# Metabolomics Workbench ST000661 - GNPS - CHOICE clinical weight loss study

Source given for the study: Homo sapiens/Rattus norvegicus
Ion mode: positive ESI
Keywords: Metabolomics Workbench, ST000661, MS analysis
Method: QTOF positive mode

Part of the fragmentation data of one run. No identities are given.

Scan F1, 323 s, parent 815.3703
(116.969 35)
(152.989 14)
(184.072 13)
(195.036 602)
(232.987 16)
(324.908 24)
(362.172 26)
(427.010 305)
(445.024 40)
(587.065 14)
(603.028 513)
(609.272 29)
(621.038 474)
(621.173 19)
(621.346 149)
(797.059 407)
(797.525 36)
(815.367 999)

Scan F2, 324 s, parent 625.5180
(81.072 7)
(116.968 45)
(119.089 5)
(121.106 8)
(133.104 9)
(134.978 8)
(152.989 9)
(195.036 533)
(203.178 13)
(265.255 14)
(339.289 109)
(393.302 11)
(431.357 13)
(623.396 9)
(623.535 24)
(625.519 999)

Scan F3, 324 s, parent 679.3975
(59.064 304)
(59.078 57)
(116.970 20)
(195.038 78)
(619.191 233)
(621.358 186)
(679.402 999)

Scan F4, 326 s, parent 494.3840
(125.063 25)
(187.035 51)
(210.074 44)
(391.350 45)
(419.351 15)
(431.391 62)
(434.363 23)
(435.367 78)
(435.395 47)
(447.342 63)
(453.335 192)
(453.388 991)
(459.343 16)
(476.370 16)
(476.380 98)
(494.381 999)

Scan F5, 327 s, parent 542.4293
(114.066 376)
(196.974 67)
(222.994 53)
(225.008 116)
(235.030 37)
(429.375 123)
(507.331 161)
(525.350 55)
(542.432 999)

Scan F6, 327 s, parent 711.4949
(86.098 17)
(146.981 25)
(506.495 18)
(528.474 738)
(652.466 999)
(709.286 45)

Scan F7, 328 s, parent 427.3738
(57.075 34)
(121.101 115)
(139.110 35)
(165.090 151)
(185.117 517)
(217.018 44)
(232.988 285)
(297.248 129)
(315.249 40)
(427.368 999)

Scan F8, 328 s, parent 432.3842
(116.971 216)
(138.068 140)
(151.074 147)
(165.054 166)
(165.091 450)
(166.064 401)
(166.095 460)
(167.070 767)
(167.098 455)
(168.073 150)
(189.091 131)
(192.110 103)
(195.035 612)
(196.037 553)
(235.159 125)
(237.084 497)
(238.087 999)
(404.357 273)

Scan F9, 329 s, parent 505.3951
(59.063 542)
(151.078 145)
(165.091 136)
(167.074 213)
(203.107 67)
(209.080 239)
(217.015 104)
(403.351 47)
(445.375 579)
(505.400 999)

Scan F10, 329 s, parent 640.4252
(116.969 114)
(165.090 228)
(195.035 999)
(429.378 278)
(446.395 20)
(511.197 42)
(567.243 45)
(623.315 63)
(640.429 351)

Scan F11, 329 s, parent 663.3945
(195.038 30)
(217.017 999)
(469.330 149)
(469.355 399)
(607.381 18)
(663.389 347)

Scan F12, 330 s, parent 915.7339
(184.074 29)
(184.092 18)
(469.327 257)
(469.366 999)
(469.408 28)
(638.548 33)
(721.565 35)
(721.586 124)
(897.622 52)

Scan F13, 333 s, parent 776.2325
(147.066 15)
(207.032 20)
(221.084 15)
(223.063 73)
(266.999 73)
(281.051 198)
(297.082 77)
(341.017 196)
(355.070 465)
(371.101 500)
(389.111 34)
(415.036 36)
(429.088 251)
(445.120 286)
(503.107 177)
(519.138 67)
(741.193 196)
(776.231 999)

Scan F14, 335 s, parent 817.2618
(59.064 113)
(59.076 39)
(184.071 70)
(195.032 17)
(429.016 25)
(603.031 99)
(604.036 60)
(605.038 132)
(621.041 40)
(622.036 106)
(623.035 35)
(623.048 209)
(623.182 10)
(699.249 43)
(722.015 87)
(799.064 71)
(814.665 12)
(817.256 999)

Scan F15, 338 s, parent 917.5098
(133.983 19)
(286.992 9)
(287.009 9)
(445.104 17)
(567.319 13)
(591.319 19)
(640.534 13)
(663.274 30)
(807.508 8)
(832.578 15)
(857.528 23)
(858.468 31)
(917.508 999)

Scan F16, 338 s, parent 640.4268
(116.970 132)
(134.985 43)
(165.091 228)
(195.036 999)
(429.371 256)
(446.397 35)
(623.305 78)
(623.410 26)
(640.424 348)

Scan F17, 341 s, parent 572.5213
(163.112 44)
(165.090 234)
(177.089 34)
(260.126 43)
(282.279 81)
(318.300 35)
(373.311 38)
(411.362 63)
(429.373 999)
(447.381 370)
(480.376 49)
(518.501 38)
(526.421 163)
(526.442 76)
(536.504 90)
(554.419 145)
(554.510 290)
(572.524 444)

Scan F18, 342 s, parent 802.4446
(203.141 20)
(204.147 12)
(219.174 999)
(220.178 426)
(617.350 11)
(619.464 34)
(619.487 13)
(673.402 13)
(729.460 33)
(743.457 44)
(784.528 14)
(785.529 244)
(799.987 14)

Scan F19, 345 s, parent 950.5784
(125.001 15)
(184.073 251)
(756.554 999)
(830.573 126)
(868.503 14)
(950.576 300)

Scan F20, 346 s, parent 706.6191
(125.001 31)
(184.074 999)
(185.076 428)
(186.077 380)
(187.081 44)
(688.572 44)
(704.375 16)

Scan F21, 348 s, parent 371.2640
(73.049 76)
(116.971 831)
(118.921 157)
(147.065 81)
(162.947 563)
(184.854 150)
(195.035 906)
(195.058 139)
(210.902 32)
(222.019 33)
(264.272 247)
(267.004 36)
(310.994 78)
(329.006 141)
(353.043 437)
(362.260 295)
(371.266 999)

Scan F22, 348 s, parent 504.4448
(135.081 27)
(151.083 115)
(164.085 120)
(165.091 165)
(166.093 120)
(167.075 151)
(189.127 32)
(203.113 33)
(231.141 142)
(399.361 140)
(417.403 95)
(427.357 265)
(428.353 97)
(428.379 193)
(444.380 927)
(445.360 148)
(504.443 999)

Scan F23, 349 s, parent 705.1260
(86.099 19)
(125.000 44)
(184.074 999)
(185.076 206)
(686.564 26)
(702.377 15)
(703.577 18)

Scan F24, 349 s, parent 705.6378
(86.099 15)
(125.000 33)
(184.074 999)
(185.077 355)
(186.078 172)
(687.570 41)
(703.352 29)

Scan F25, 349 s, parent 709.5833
(125.001 15)
(125.010 10)
(127.008 10)
(184.074 412)
(185.077 184)
(186.080 90)
(280.265 21)
(496.500 17)
(496.518 7)
(502.491 51)
(502.510 14)
(526.508 89)
(526.526 45)
(650.509 149)
(650.543 23)
(705.583 65)
(709.580 999)

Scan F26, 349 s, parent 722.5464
(86.097 9)
(264.263 14)
(280.263 14)
(418.203 9)
(462.801 21)
(489.278 9)
(502.499 90)
(520.507 145)
(526.510 10)
(631.008 5)
(652.434 7)
(682.442 31)
(693.015 95)
(720.260 53)
(722.549 999)

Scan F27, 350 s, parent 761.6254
(184.074 275)
(703.572 999)

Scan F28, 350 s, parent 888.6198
(184.076 25)
(341.305 73)
(342.310 58)
(627.533 173)
(628.538 999)
(830.570 158)

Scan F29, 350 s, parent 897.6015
(184.073 226)
(628.539 27)
(685.566 17)
(701.336 13)
(703.575 999)
(897.605 139)

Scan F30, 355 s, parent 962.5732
(184.073 102)
(604.545 14)
(621.483 14)
(627.530 62)
(766.129 20)
(768.552 999)
(768.603 44)
(770.575 10)
(804.549 24)
(804.581 66)
(806.560 11)
(904.535 17)
(945.756 17)

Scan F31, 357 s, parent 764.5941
(184.074 157)
(337.274 86)
(579.535 70)
(623.503 999)
(706.538 93)

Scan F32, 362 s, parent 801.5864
(184.074 34)
(219.173 53)
(618.521 111)
(618.561 8)
(621.531 6)
(623.498 6)
(742.512 162)
(783.578 8)
(784.518 6)
(799.012 5)
(799.082 7)
(801.585 999)

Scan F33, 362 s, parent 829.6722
(146.982 41)
(184.074 35)
(624.503 97)
(645.483 126)
(646.487 839)
(769.477 95)
(770.479 999)
(826.909 33)
(829.676 46)

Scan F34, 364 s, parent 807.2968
(86.098 26)
(125.001 52)
(184.074 999)
(185.076 93)
(496.337 11)
(804.013 26)
(805.015 52)

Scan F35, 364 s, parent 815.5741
(184.074 254)
(185.076 18)
(806.568 999)
(807.570 878)
(815.572 283)

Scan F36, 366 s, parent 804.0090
(86.098 301)
(184.074 999)
(198.088 152)
(743.609 295)
(782.562 378)
(782.634 76)
(783.578 682)

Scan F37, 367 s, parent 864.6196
(184.074 146)
(806.570 999)
(864.621 141)

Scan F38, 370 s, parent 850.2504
(147.066 16)
(207.033 23)
(221.085 20)
(223.064 50)
(267.000 89)
(281.051 153)
(297.084 37)
(341.019 189)
(355.070 641)
(371.101 398)
(415.039 25)
(429.089 201)
(445.120 234)
(503.111 73)
(519.138 52)
(577.130 33)
(815.213 159)
(850.250 999)

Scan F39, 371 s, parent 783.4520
(86.098 26)
(125.001 71)
(166.063 12)
(184.074 999)
(185.076 312)
(496.340 16)
(497.344 16)
(781.085 118)

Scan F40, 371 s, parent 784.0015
(86.099 27)
(125.000 59)
(184.074 999)
(185.076 206)
(781.084 51)

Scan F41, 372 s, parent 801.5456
(124.999 37)
(184.073 313)
(185.076 79)
(219.174 22)
(343.194 18)
(478.332 137)
(496.329 12)
(502.323 25)
(526.259 29)
(526.327 211)
(599.498 23)
(673.422 42)
(673.442 11)
(688.270 11)
(761.442 49)
(772.489 12)
(783.560 32)
(801.543 999)

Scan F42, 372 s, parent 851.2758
(184.073 405)
(266.995 207)
(268.000 157)
(281.056 260)
(282.053 251)
(341.018 359)
(342.014 261)
(355.071 999)
(356.073 751)
(371.104 718)
(372.102 564)
(429.085 380)
(430.092 313)
(445.117 398)
(446.119 447)
(578.129 145)
(816.214 429)
(832.584 198)

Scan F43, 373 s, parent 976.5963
(184.073 116)
(782.568 999)
(976.600 181)

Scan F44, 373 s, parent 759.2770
(86.099 25)
(125.000 60)
(184.074 999)
(185.077 44)
(496.341 12)
(756.171 25)
(757.157 16)

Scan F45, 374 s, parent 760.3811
(86.099 17)
(125.000 43)
(184.074 999)
(185.077 266)
(186.078 90)
(758.166 40)

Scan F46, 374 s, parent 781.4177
(146.981 87)
(184.074 530)
(576.504 264)
(597.486 159)
(598.491 886)
(721.477 190)
(721.516 46)
(722.482 999)
(758.561 151)
(760.605 43)
(761.583 71)
(763.609 48)
(779.115 116)

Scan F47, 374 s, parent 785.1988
(125.002 54)
(184.074 999)
(185.076 253)
(186.077 128)
(502.328 49)
(782.102 26)

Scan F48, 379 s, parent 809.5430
(86.099 20)
(125.000 48)
(184.074 999)
(185.076 287)
(807.026 126)

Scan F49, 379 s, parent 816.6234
(184.074 235)
(185.076 12)
(505.367 14)
(675.538 13)
(756.147 14)
(758.567 999)
(807.573 21)
(810.607 16)

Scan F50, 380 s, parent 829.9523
(125.000 48)
(184.074 999)
(646.487 146)
(647.505 109)
(808.573 122)

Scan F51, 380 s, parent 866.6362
(184.073 152)
(808.584 999)
(866.636 142)

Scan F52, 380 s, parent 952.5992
(184.073 123)
(758.570 999)
(952.597 247)

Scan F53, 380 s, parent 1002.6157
(184.073 110)
(808.585 999)
(1002.614 199)

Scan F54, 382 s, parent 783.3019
(125.000 54)
(184.073 999)
(185.077 48)
(185.098 20)
(579.533 371)

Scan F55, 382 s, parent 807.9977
(86.096 17)
(124.999 29)
(146.980 20)
(184.074 999)
(185.077 73)
(186.076 18)
(526.327 17)
(602.535 28)
(624.504 72)
(625.517 33)
(747.494 79)
(748.489 143)
(784.571 16)
(784.608 21)
(785.589 21)
(789.622 37)
(805.057 21)
(806.022 53)

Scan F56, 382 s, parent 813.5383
(184.074 223)
(185.079 53)
(186.074 63)
(187.082 17)
(341.303 26)
(342.321 77)
(626.537 54)
(627.534 118)
(627.550 91)
(628.536 999)
(630.494 18)
(754.464 30)
(754.486 89)
(806.567 21)
(808.575 21)
(813.547 564)

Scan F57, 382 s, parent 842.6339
(184.073 189)
(637.520 16)
(659.497 83)
(782.061 16)
(783.491 82)
(784.584 999)
(842.626 330)

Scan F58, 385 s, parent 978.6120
(184.073 103)
(784.586 999)
(978.617 242)

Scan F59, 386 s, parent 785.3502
(124.999 51)
(184.073 999)
(185.076 112)
(783.065 24)
(783.130 35)

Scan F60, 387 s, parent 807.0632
(86.098 17)
(124.999 34)
(166.062 12)
(184.074 999)
(185.074 47)
(478.327 27)
(552.343 36)
(601.542 20)
(623.490 22)
(623.503 98)
(678.930 18)
(747.495 81)
(747.526 17)
(789.619 23)
(797.589 100)
(807.069 184)

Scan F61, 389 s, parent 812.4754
(125.000 60)
(184.073 999)
(185.076 310)
(186.078 235)
(187.081 47)
(341.310 87)
(618.194 48)
(627.534 600)
(796.604 66)
(797.602 51)
(809.598 63)
(810.041 44)
(810.585 126)

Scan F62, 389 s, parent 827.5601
(86.098 15)
(184.074 31)
(478.326 123)
(504.380 10)
(552.345 134)
(625.501 15)
(625.528 19)
(635.500 25)
(662.434 51)
(699.437 27)
(699.468 17)
(768.573 20)
(769.584 16)
(769.609 29)
(809.593 12)
(818.559 41)
(824.954 9)
(827.569 999)

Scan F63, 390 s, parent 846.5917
(86.098 5)
(162.955 8)
(184.073 219)
(663.469 24)
(786.472 15)
(787.469 175)
(787.514 7)
(834.591 13)
(843.897 8)
(846.598 999)

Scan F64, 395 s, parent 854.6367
(184.074 177)
(309.280 18)
(671.505 16)
(783.619 24)
(795.487 15)
(795.515 23)
(796.585 999)

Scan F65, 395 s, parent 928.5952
(184.074 104)
(184.092 13)
(734.570 999)
(928.599 250)

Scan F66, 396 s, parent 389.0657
(116.969 392)
(134.979 43)
(152.989 24)
(195.036 999)
(329.002 11)
(371.056 183)
(389.064 60)

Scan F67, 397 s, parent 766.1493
(184.074 178)
(185.075 33)
(341.290 45)
(579.522 117)
(579.604 58)
(580.532 416)
(580.547 73)
(580.569 58)
(581.560 29)
(625.516 999)
(625.543 152)

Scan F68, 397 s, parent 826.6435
(184.073 210)
(186.077 11)
(768.591 999)

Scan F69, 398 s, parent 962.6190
(184.073 120)
(768.589 999)
(866.547 11)
(959.496 12)
(962.613 211)

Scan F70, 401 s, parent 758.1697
(125.001 82)
(184.073 999)
(184.095 67)

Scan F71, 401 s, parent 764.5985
(184.075 51)
(185.076 19)
(186.079 20)
(253.254 11)
(327.291 21)
(579.535 999)
(764.591 263)

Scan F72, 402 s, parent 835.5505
(86.099 29)
(125.001 81)
(184.074 999)
(184.855 18)
(185.076 333)
(524.370 20)
(525.373 22)
(832.955 168)

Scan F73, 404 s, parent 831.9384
(86.102 15)
(184.073 639)
(185.076 33)
(524.366 24)
(772.565 49)
(810.601 999)
(810.659 40)
(810.671 50)
(811.604 935)
(811.646 80)
(812.618 30)
(822.617 30)

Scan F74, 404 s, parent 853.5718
(184.076 30)
(186.080 12)
(367.203 26)
(506.360 153)
(550.334 122)
(651.537 23)
(711.456 36)
(795.612 26)
(853.577 999)
